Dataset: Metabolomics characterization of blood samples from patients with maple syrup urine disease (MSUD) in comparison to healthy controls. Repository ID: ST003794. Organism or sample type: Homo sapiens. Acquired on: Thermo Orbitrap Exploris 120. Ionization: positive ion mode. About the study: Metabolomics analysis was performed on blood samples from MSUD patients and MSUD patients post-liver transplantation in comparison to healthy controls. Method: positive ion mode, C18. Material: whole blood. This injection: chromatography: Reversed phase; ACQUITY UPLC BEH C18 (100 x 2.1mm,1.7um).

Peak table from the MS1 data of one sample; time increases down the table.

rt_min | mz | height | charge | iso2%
4.12 | 102.0916 | 1.1e7 | - | -
4.12 | 238.1596 | 5.3e6 | 2 | -
4.12 | 511.2883 | 2.6e6 | 1 | 44
4.12 | 538.3075 | 8.9e5 | - | -
4.13 | 82.0142 | 1.0e7 | - | -
4.13 | 95.0442 | 9.4e6 | - | -
4.13 | 114.0735 | 9.0e6 | 1 | -
4.13 | 88.1125 | 6.3e6 | - | -
4.13 | 103.1120 | 7.2e6 | - | -
4.15 | 114.0735 | 8.4e6 | 1 | -
4.15 | 186.1122 | 1.2e6 | - | -
4.16 | 84.0673 | 2.1e6 | - | -
4.16 | 679.2095 | 1.3e6 | - | -
4.16 | 792.5765 | 9.6e5 | - | -
4.17 | 74.0328 | 2.4e6 | - | -
4.17 | 347.2031 | 2.0e6 | 1 | -
4.19 | 709.7923 | 1.2e6 | - | -
4.19 | 325.2212 | 1.0e6 | - | -
4.21 | 81.0703 | 3.0e6 | - | -
4.21 | 85.1016 | 2.3e6 | - | -
4.21 | 81.5210 | 2.1e6 | - | -
4.21 | 114.0735 | 8.7e6 | - | -
4.21 | 572.8130 | 4.2e6 | 2 | -
4.21 | 389.5338 | 1.5e6 | 3 | -
4.21 | 828.2572 | 1.2e6 | - | -
4.21 | 583.7994 | 1.1e6 | 2 | -
4.22 | 710.0765 | 1.4e6 | - | -
4.22 | 323.2166 | 1.0e6 | - | -
4.23 | 88.0761 | 5.7e6 | - | -
4.23 | 360.2118 | 2.9e6 | 1 | -
4.23 | 201.1230 | 1.1e6 | - | -
4.23 | 709.9347 | 1.0e6 | - | -
4.23 | 565.7977 | 9.8e5 | - | -
4.23 | 621.4424 | 8.3e5 | - | -
4.24 | 770.7328 | 8.6e5 | - | -
4.24 | 102.0916 | 9.6e6 | - | -
4.24 | 74.0327 | 2.6e6 | - | -
4.24 | 84.0784 | 2.0e6 | - | -
4.24 | 678.9228 | 1.4e6 | - | -
4.25 | 100.0246 | 1.1e7 | - | -
4.25 | 103.1120 | 7.9e6 | - | -
4.25 | 88.1125 | 6.9e6 | - | -
4.25 | 84.0958 | 2.1e6 | - | -
4.26 | 828.0896 | 1.4e6 | - | -
4.27 | 81.0703 | 3.1e6 | - | -
4.27 | 646.7688 | 1.8e6 | - | -
4.27 | 566.1738 | 8.6e5 | - | -
4.27 | 790.5763 | 8.2e5 | - | -
4.28 | 84.0672 | 2.2e6 | - | -
4.28 | 792.2433 | 1.3e6 | - | -
4.28 | 679.0661 | 1.0e6 | - | -
4.29 | 82.0142 | 9.5e6 | - | -
4.29 | 114.0735 | 8.3e6 | - | -
4.29 | 593.1831 | 7.7e5 | - | -
4.30 | 791.7416 | 7.9e5 | 1 | -
4.31 | 421.6568 | 1.4e6 | - | -
4.31 | 790.2424 | 9.6e5 | 2 | -
4.31 | 186.1122 | 3.6e6 | - | -
4.31 | 81.0703 | 3.1e6 | - | -
4.31 | 81.0533 | 2.2e6 | - | -
4.32 | 222.1121 | 2.1e6 | - | -
4.32 | 827.9221 | 1.2e6 | - | -
4.32 | 790.0745 | 1.1e6 | - | -
4.33 | 88.0761 | 6.2e6 | 1 | -
4.33 | 84.0669 | 2.2e6 | - | -
4.33 | 94.0654 | 1.2e6 | - | -
4.33 | 754.0620 | 1.1e6 | 2 | -
4.33 | 592.9328 | 1.1e6 | - | -
4.35 | 790.4085 | 1.2e6 | - | -
4.35 | 103.1120 | 8.4e6 | - | -
4.35 | 74.0328 | 2.6e6 | - | -
4.35 | 754.2299 | 1.5e6 | - | -
4.36 | 102.0916 | 1.1e7 | - | -
4.36 | 100.0246 | 1.1e7 | - | -
4.36 | 82.0142 | 9.9e6 | - | -
4.36 | 114.0735 | 8.3e6 | - | -
4.36 | 84.0955 | 2.3e6 | - | -
4.36 | 791.9094 | 1.1e6 | - | -
4.36 | 158.1174 | 8.1e5 | - | -
4.37 | 204.1225 | 1.4e6 | - | -
4.37 | 677.6368 | 1.2e6 | - | -
4.37 | 594.3072 | 1.1e6 | - | -
4.38 | 103.1120 | 8.4e6 | - | -
4.38 | 565.9238 | 1.8e6 | - | -
4.38 | 304.2111 | 8.6e5 | - | -
4.39 | 132.1018 | 8.0e6 | - | -
4.39 | 84.0670 | 2.1e6 | - | -
4.39 | 792.0769 | 1.3e6 | - | -
4.39 | 593.0579 | 1.2e6 | - | -
4.40 | 677.4946 | 1.5e6 | - | -
4.40 | 828.4219 | 1.0e6 | - | -
4.41 | 82.0142 | 1.0e7 | - | -
4.41 | 593.1838 | 1.0e6 | - | -
4.41 | 679.3526 | 9.0e5 | - | -
4.43 | 646.4821 | 1.0e6 | - | -
4.43 | 476.3277 | 8.0e5 | - | -
4.45 | 74.0328 | 2.5e6 | - | -
4.45 | 360.2119 | 1.3e6 | - | -
4.45 | 646.6265 | 1.3e6 | - | -
4.45 | 754.3972 | 1.1e6 | - | -
